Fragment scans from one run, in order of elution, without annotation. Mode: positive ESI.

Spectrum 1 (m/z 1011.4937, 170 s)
249.0887 ... 100%, 111.0409 ... 85%, 327.1562 ... 72%, 179.0830 ... 56%, 83.0100 ... 44%, 157.1017 ... 33%, 267.1361 ... 16%, 355.1505 ... 8%, 267.0997 ... 8%, 239.1004 ... 6%, 517.2421 ... 6%, 111.0038 ... 6%, 653.7333 ... 5%, 417.1500 ... 4%

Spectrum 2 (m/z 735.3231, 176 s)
536.2026 ... 100%, 639.2455 ... 50%, 552.2339 ... 49%, 551.2265 ... 49%, 508.2077 ... 24%, 537.2108 ... 21%, 287.1384 ... 17%, 520.2089 ... 16%, 583.2523 ... 15%, 550.2191 ... 13%, 671.2697 ... 13%, 476.1808 ... 12%, 579.2220 ... 12%, 508.2386 ... 11%

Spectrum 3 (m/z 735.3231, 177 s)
639.2446 ... 100%, 584.2599 ... 91%, 671.2717 ... 75%, 583.2531 ... 49%, 552.2339 ... 36%, 703.2975 ... 30%, 297.1603 ... 17%, 582.2438 ... 16%, 717.2767 ... 16%, 735.3189 ... 8%, 551.2261 ... 7%, 612.2582 ... 6%, 672.2736 ... 5%, 640.2468 ... 5%

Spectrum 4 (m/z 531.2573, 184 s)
125.0569 ... 100%, 249.0880 ... 97%, 157.1003 ... 65%, 179.0821 ... 36%, 83.0093 ... 30%, 111.0043 ... 24%, 341.1729 ... 22%, 267.0981 ... 14%, 369.1666 ... 8%, 239.1035 ... 7%, 250.0913 ... 7%, 281.1510 ... 4%, 180.0855 ... 3%, 142.0761 ... 3%

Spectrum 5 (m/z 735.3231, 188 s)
671.2717 ... 100%, 639.2453 ... 83%, 584.2606 ... 21%, 552.2344 ... 18%, 703.2970 ... 14%, 583.2519 ... 13%, 612.2565 ... 12%, 551.2267 ... 10%, 582.2438 ... 8%, 627.2806 ... 7%, 640.2482 ... 6%, 672.2722 ... 6%, 490.1970 ... 4%

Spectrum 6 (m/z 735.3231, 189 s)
536.2029 ... 100%, 639.2446 ... 87%, 552.2344 ... 71%, 551.2263 ... 65%, 597.2336 ... 38%, 537.2112 ... 29%, 671.2714 ... 28%, 458.1707 ... 21%, 553.2410 ... 18%, 508.2068 ... 16%, 287.1381 ... 16%, 612.2571 ... 15%, 583.2191 ... 15%, 520.2090 ... 14%

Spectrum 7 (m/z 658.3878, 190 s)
658.3823 ... 100%, 461.3255 ... 10%, 335.2566 ... 6%, 201.1119 ... 6%, 479.3341 ... 5%, 270.2780 ... 3%, 261.2208 ... 2%, 626.2575 ... 2%, 587.2861 ... 2%, 586.2733 ... 1%, 199.0927 ... 1%, 127.0763 ... 1%, 594.2075 ... 1%, 88.0765 ... 1%

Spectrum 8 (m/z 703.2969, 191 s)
428.1639 ... 100%, 579.2210 ... 87%, 577.2417 ... 79%, 267.1493 ... 76%, 551.2285 ... 76%, 438.1462 ... 75%, 575.2231 ... 71%, 432.2267 ... 70%, 625.2601 ... 68%, 685.2858 ... 61%, 239.1539 ... 56%, 548.1974 ... 55%, 412.1628 ... 54%, 488.1744 ... 52%

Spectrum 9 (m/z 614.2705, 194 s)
614.2715 ... 100%, 550.2180 ... 41%, 582.2456 ... 26%, 551.2219 ... 2%

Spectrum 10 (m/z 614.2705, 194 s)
448.1494 ... 100%, 520.1707 ... 83%, 550.2178 ... 52%, 448.1847 ... 52%, 463.1733 ... 29%, 416.1589 ... 26%, 462.1667 ... 24%, 430.1754 ... 22%, 458.1723 ... 19%, 388.1315 ... 15%, 492.1760 ... 14%, 476.1808 ... 13%, 462.1927 ... 13%, 518.1901 ... 13%

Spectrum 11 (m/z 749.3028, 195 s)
297.1595 ... 100%, 295.1448 ... 23%, 269.1650 ... 11%, 265.1335 ... 10%, 298.1629 ... 9%, 271.1780 ... 9%, 607.2190 ... 7%, 254.1410 ... 7%, 225.1374 ... 6%, 255.1465 ... 6%, 253.1329 ... 5%, 268.1561 ... 4%, 256.1579 ... 4%, 296.1491 ... 4%

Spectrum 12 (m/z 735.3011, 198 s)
271.1438 ... 100%, 272.1515 ... 52%, 257.1275 ... 33%, 242.1039 ... 24%, 241.0972 ... 19%, 243.1111 ... 17%, 256.1211 ... 17%, 273.1601 ... 16%, 255.1243 ... 13%, 229.1334 ... 13%, 225.1144 ... 12%, 552.2322 ... 11%, 239.1175 ... 9%, 537.2102 ... 9%

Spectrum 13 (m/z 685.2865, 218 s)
575.2294 ... 100%, 603.2245 ... 94%, 400.1662 ... 33%, 543.2023 ... 28%, 547.2312 ... 23%, 253.1344 ... 17%, 571.1982 ... 15%, 609.2717 ... 14%, 565.2441 ... 13%, 635.2479 ... 13%, 515.2050 ... 13%, 551.2291 ... 10%, 625.2644 ... 9%, 517.2258 ... 8%

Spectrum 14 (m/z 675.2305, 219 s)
643.2048 ... 100%, 675.2310 ... 19%, 583.1822 ... 13%, 644.2065 ... 11%, 657.2905 ... 7%, 643.3317 ... 3%

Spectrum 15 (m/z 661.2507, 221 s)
629.2234 ... 100%, 661.2502 ... 73%, 630.2269 ... 11%, 574.2394 ... 9%, 602.2343 ... 6%, 629.3213 ... 4%

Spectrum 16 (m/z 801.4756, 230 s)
801.4753 ... 100%, 491.2608 ... 25%, 551.2813 ... 7%, 333.2031 ... 4%, 519.2920 ... 4%, 523.2469 ... 1%, 69.0699 ... 1%, 663.3668 ... 1%, 492.2674 ... 1%, 243.0823 ... 1%, 85.0274 ... 1%, 307.2262 ... 1%, 91.0537 ... 1%, 563.2853 ... 1%

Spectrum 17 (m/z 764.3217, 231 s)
297.1599 ... 100%, 298.1633 ... 79%, 295.1439 ... 41%, 296.1469 ... 24%, 269.1618 ... 19%, 255.1473 ... 18%, 608.2212 ... 17%, 270.1680 ... 14%, 268.1577 ... 10%, 700.2723 ... 10%, 430.0956 ... 10%, 266.1393 ... 10%, 254.1389 ... 9%, 281.1293 ... 9%

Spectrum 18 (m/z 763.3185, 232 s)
731.2926 ... 100%, 297.1603 ... 45%, 699.2662 ... 40%, 657.2545 ... 16%, 295.1434 ... 15%, 681.2545 ... 15%, 639.2456 ... 11%, 607.2162 ... 7%, 713.2785 ... 7%, 763.3178 ... 6%, 671.2724 ... 6%, 732.2960 ... 5%, 367.1654 ... 5%, 667.2376 ... 5%

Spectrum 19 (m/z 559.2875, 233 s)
249.0883 ... 100%, 111.0411 ... 79%, 179.0825 ... 50%, 157.1003 ... 49%, 83.0098 ... 42%, 327.1564 ... 34%, 267.0993 ... 20%, 111.0044 ... 11%, 239.1029 ... 8%, 283.0452 ... 7%, 355.1536 ... 6%, 267.1322 ... 5%, 328.1639 ... 4%, 223.0632 ... 4%

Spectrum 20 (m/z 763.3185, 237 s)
731.2914 ... 100%, 699.2650 ... 92%, 625.2281 ... 80%, 297.1583 ... 50%, 763.3152 ... 40%, 657.2525 ... 28%, 681.2548 ... 28%, 667.2388 ... 28%, 367.1642 ... 16%, 580.2316 ... 16%, 295.1427 ... 13%, 713.2837 ... 12%, 689.2795 ... 11%, 639.2430 ... 11%

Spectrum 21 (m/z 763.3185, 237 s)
297.1593 ... 100%, 295.1441 ... 94%, 253.1322 ... 35%, 269.1640 ... 26%, 593.2012 ... 26%, 226.1470 ... 25%, 625.2252 ... 25%, 293.1289 ... 25%, 255.1472 ... 18%, 267.1486 ... 17%, 551.1919 ... 16%, 429.0944 ... 16%, 607.2177 ... 15%, 580.2309 ... 15%

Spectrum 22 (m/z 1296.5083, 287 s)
659.2466 ... 100%, 660.2509 ... 97%, 1296.5074 ... 48%

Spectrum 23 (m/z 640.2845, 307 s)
566.2476 ... 100%, 466.2314 ... 17%, 504.2475 ... 13%, 522.2581 ... 10%, 565.2431 ... 9%, 481.2544 ... 8%, 480.2492 ... 5%, 465.2276 ... 4%, 538.2521 ... 4%, 567.2496 ... 4%

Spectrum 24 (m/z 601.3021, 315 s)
404.1969 ... 100%, 539.2275 ... 43%, 389.1726 ... 32%, 537.2478 ... 25%, 525.2111 ... 24%, 372.1689 ... 23%, 467.2076 ... 15%, 253.1338 ... 14%, 239.1171 ... 13%, 505.2213 ... 13%, 240.1234 ... 12%, 569.2737 ... 11%, 374.1502 ... 9%, 554.2498 ... 9%

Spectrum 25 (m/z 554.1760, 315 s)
355.0707 ... 100%, 223.0644 ... 40%, 371.1026 ... 37%, 281.0515 ... 21%, 266.9994 ... 13%, 73.0468 ... 9%, 297.0826 ... 7%, 356.0710 ... 6%, 207.0324 ... 4%

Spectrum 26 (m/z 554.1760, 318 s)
355.0696 ... 100%, 223.0634 ... 46%, 371.1004 ... 42%, 281.0502 ... 28%, 266.9982 ... 18%, 73.0463 ... 11%, 297.0813 ... 9%, 356.0705 ... 7%, 224.0630 ... 5%, 341.0168 ... 4%, 429.0877 ... 4%

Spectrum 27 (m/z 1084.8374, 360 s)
585.4520 ... 100%, 1084.8379 ... 12%, 307.2282 ... 11%, 335.2574 ... 9%, 567.4425 ... 9%, 338.3424 ... 6%, 586.4556 ... 6%, 922.7874 ... 6%, 747.4999 ... 4%, 729.4958 ... 3%

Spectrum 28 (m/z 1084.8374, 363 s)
585.4528 ... 100%, 1084.8383 ... 15%, 567.4423 ... 10%, 338.3408 ... 9%, 307.2256 ... 8%, 335.2580 ... 7%, 233.1912 ... 6%, 586.4586 ... 5%, 922.7888 ... 4%, 747.5029 ... 4%

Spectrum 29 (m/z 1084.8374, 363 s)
585.4528 ... 100%, 307.2257 ... 28%, 335.2574 ... 28%, 338.3414 ... 22%, 567.4382 ... 13%, 309.2424 ... 8%, 337.2748 ... 6%, 233.1897 ... 5%, 333.2461 ... 4%, 231.1730 ... 4%, 215.1784 ... 4%, 305.2097 ... 3%, 149.1335 ... 3%, 493.4045 ... 3%

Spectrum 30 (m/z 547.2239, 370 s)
223.0634 ... 100%, 307.1574 ... 80%, 381.1767 ... 38%, 371.1004 ... 32%, 355.0714 ... 25%, 233.1382 ... 19%, 281.0510 ... 11%, 455.1934 ... 8%, 177.0746 ... 6%, 267.0344 ... 6%, 251.1450 ... 6%, 297.0827 ... 6%, 529.2136 ... 5%, 207.0333 ... 5%

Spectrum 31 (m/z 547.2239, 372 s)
223.0649 ... 100%, 307.1560 ... 90%, 381.1752 ... 77%, 233.1378 ... 46%, 355.0693 ... 42%, 371.1006 ... 36%, 266.9979 ... 14%, 73.0449 ... 11%, 324.0991 ... 9%, 512.3715 ... 9%, 455.2028 ... 9%, 308.1571 ... 8%, 297.0778 ... 7%, 178.9972 ... 6%

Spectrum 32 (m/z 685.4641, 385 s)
685.4674 ... 100%, 349.1972 ... 62%, 405.2251 ... 22%, 547.1811 ... 16%, 609.2303 ... 9%, 611.2418 ... 8%, 258.7500 ... 8%, 489.3623 ... 5%, 363.6868 ... 5%, 349.3967 ... 4%, 493.2208 ... 4%, 405.3651 ... 3%, 60.9346 ... 3%, 349.4117 ... 3%

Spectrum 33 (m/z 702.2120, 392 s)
355.0711 ... 100%, 371.1001 ... 92%, 429.0877 ... 69%, 223.0626 ... 59%, 281.0519 ... 55%, 445.1196 ... 33%, 356.0709 ... 24%, 341.0184 ... 23%, 297.0837 ... 17%, 207.0320 ... 17%, 221.0839 ... 8%, 73.0467 ... 7%, 503.1026 ... 5%, 519.1336 ... 5%

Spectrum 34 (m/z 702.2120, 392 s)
73.0469 ... 100%, 341.0184 ... 51%, 355.0683 ... 48%, 266.9990 ... 44%, 223.0661 ... 28%, 147.0647 ... 27%, 281.0498 ... 25%, 207.0320 ... 24%, 282.0536 ... 13%, 356.0710 ... 11%, 186.2191 ... 7%, 324.9836 ... 7%, 267.9986 ... 4%, 73.0915 ... 4%

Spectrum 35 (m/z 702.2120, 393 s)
355.0668 ... 100%, 73.0464 ... 91%, 341.0180 ... 89%, 267.0011 ... 62%, 223.0635 ... 57%, 342.0168 ... 37%, 281.0490 ... 28%, 149.0445 ... 24%, 207.0302 ... 24%, 147.0640 ... 23%, 60.0432 ... 14%, 93.0713 ... 12%, 356.0683 ... 12%, 282.0491 ... 12%

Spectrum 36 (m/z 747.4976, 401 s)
747.5023 ... 100%, 491.2578 ... 25%, 109.1010 ... 15%, 307.2285 ... 12%, 109.0273 ... 7%, 477.1094 ... 6%, 99.0424 ... 6%, 276.0240 ... 6%, 313.2717 ... 5%, 585.9887 ... 5%, 497.3065 ... 4%, 96.0251 ... 3%, 185.7860 ... 2%, 495.1006 ... 2%

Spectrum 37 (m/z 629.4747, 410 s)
629.4769 ... 100%, 317.2102 ... 56%, 83.0843 ... 45%, 576.0779 ... 18%, 317.3021 ... 5%

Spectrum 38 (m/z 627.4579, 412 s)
627.4633 ... 100%, 317.1130 ... 58%, 205.9445 ... 37%, 173.9962 ... 25%, 625.6719 ... 19%, 363.8245 ... 10%, 205.9810 ... 7%

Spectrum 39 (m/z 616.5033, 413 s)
102.0911 ... 100%, 60.0440 ... 84%, 103.0942 ... 18%, 60.0754 ... 5%, 391.1183 ... 3%

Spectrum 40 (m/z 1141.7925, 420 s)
1141.7913 ... 100%, 102.0913 ... 73%, 101.0722 ... 31%, 60.0453 ... 23%, 864.2778 ... 4%, 102.1417 ... 4%, 273.1715 ... 3%, 1135.3246 ... 2%

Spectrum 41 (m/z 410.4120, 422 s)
186.2225 ... 100%, 187.2260 ... 50%, 57.0696 ... 15%, 57.0849 ... 4%

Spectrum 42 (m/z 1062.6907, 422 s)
1062.6957 ... 100%, 101.0697 ... 6%, 943.6684 ... 5%, 202.0177 ... 3%, 815.5341 ... 2%, 1055.9802 ... 2%, 304.7594 ... 2%, 1014.4555 ... 1%, 1055.8464 ... 1%

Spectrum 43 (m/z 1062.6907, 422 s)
1062.6930 ... 100%, 147.1168 ... 13%, 784.4553 ... 11%, 964.6257 ... 9%, 487.3396 ... 8%, 94.0722 ... 7%, 972.6058 ... 7%, 1056.9916 ... 6%, 751.4714 ... 6%, 793.4233 ... 5%, 257.1555 ... 5%, 701.2338 ... 5%, 1055.5088 ... 4%, 420.3763 ... 3%

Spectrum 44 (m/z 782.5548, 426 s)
102.0903 ... 100%, 782.5548 ... 85%, 60.0441 ... 64%, 102.1297 ... 4%, 265.1377 ... 3%, 60.0844 ... 3%

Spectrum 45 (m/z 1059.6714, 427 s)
1059.6703 ... 100%, 751.4674 ... 22%, 576.4891 ... 8%, 102.0913 ... 7%, 781.4454 ... 5%, 1053.6677 ... 4%, 1055.3958 ... 4%, 1053.1052 ... 3%, 751.5649 ... 2%, 504.1878 ... 1%, 919.4574 ... 1%, 1057.2827 ... 1%, 1055.6011 ... 1%

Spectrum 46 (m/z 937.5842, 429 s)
937.5828 ... 100%, 624.2514 ... 35%, 418.1829 ... 25%, 409.4518 ... 15%, 336.1346 ... 15%, 525.2129 ... 14%, 575.5025 ... 12%, 624.3372 ... 4%

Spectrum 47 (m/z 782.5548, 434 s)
60.0436 ... 100%, 102.0888 ... 37%, 357.1120 ... 19%, 496.5368 ... 18%, 762.9349 ... 11%, 747.7794 ... 10%, 101.0683 ... 6%, 60.0847 ... 6%, 681.8943 ... 4%

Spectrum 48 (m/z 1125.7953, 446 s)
102.0912 ... 100%, 60.0439 ... 40%, 103.0939 ... 27%

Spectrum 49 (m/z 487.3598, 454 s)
487.3583 ... 100%, 121.0661 ... 2%

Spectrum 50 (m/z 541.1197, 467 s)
45.0335 ... 100%, 223.0783 ... 42%, 297.3041 ... 18%, 45.0599 ... 7%

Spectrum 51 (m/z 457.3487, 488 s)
457.3526 ... 100%, 308.9208 ... 7%

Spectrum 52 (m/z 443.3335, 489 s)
443.3330 ... 100%, 334.4273 ... 3%

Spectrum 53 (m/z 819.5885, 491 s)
819.5826 ... 100%, 801.5742 ... 72%, 377.2079 ... 60%, 325.2108 ... 58%, 513.3338 ... 42%, 733.4592 ... 24%, 557.3607 ... 22%, 720.5063 ... 21%, 464.2834 ... 19%, 499.3170 ... 17%, 776.1566 ... 13%, 188.1747 ... 12%, 359.4221 ... 11%, 363.1855 ... 11%

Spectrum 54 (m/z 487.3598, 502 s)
487.3635 ... 100%, 305.1506 ... 11%, 474.2595 ... 1%

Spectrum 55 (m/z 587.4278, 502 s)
275.1627 ... 100%, 587.4288 ... 50%, 313.2747 ... 29%, 155.1048 ... 18%

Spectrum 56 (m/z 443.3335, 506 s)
443.3271 ... 100%, 58.1749 ... 15%, 172.8149 ... 5%, 432.2923 ... 4%

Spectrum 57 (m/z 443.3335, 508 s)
443.3290 ... 100%, 441.2398 ... 23%, 229.7878 ... 7%

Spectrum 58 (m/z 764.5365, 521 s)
102.0911 ... 100%, 60.0441 ... 39%, 764.5386 ... 39%, 101.0706 ... 5%

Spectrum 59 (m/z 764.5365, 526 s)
102.0912 ... 100%, 764.5372 ... 40%, 60.0445 ... 32%, 101.0708 ... 5%

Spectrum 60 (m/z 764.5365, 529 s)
102.0912 ... 100%, 764.5378 ... 50%, 60.0441 ... 42%, 101.0704 ... 5%, 102.1399 ... 4%

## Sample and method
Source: Thapsia garganica
Preparation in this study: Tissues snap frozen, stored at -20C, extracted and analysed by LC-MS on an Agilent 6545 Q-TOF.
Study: Thapsia Chemical Defense
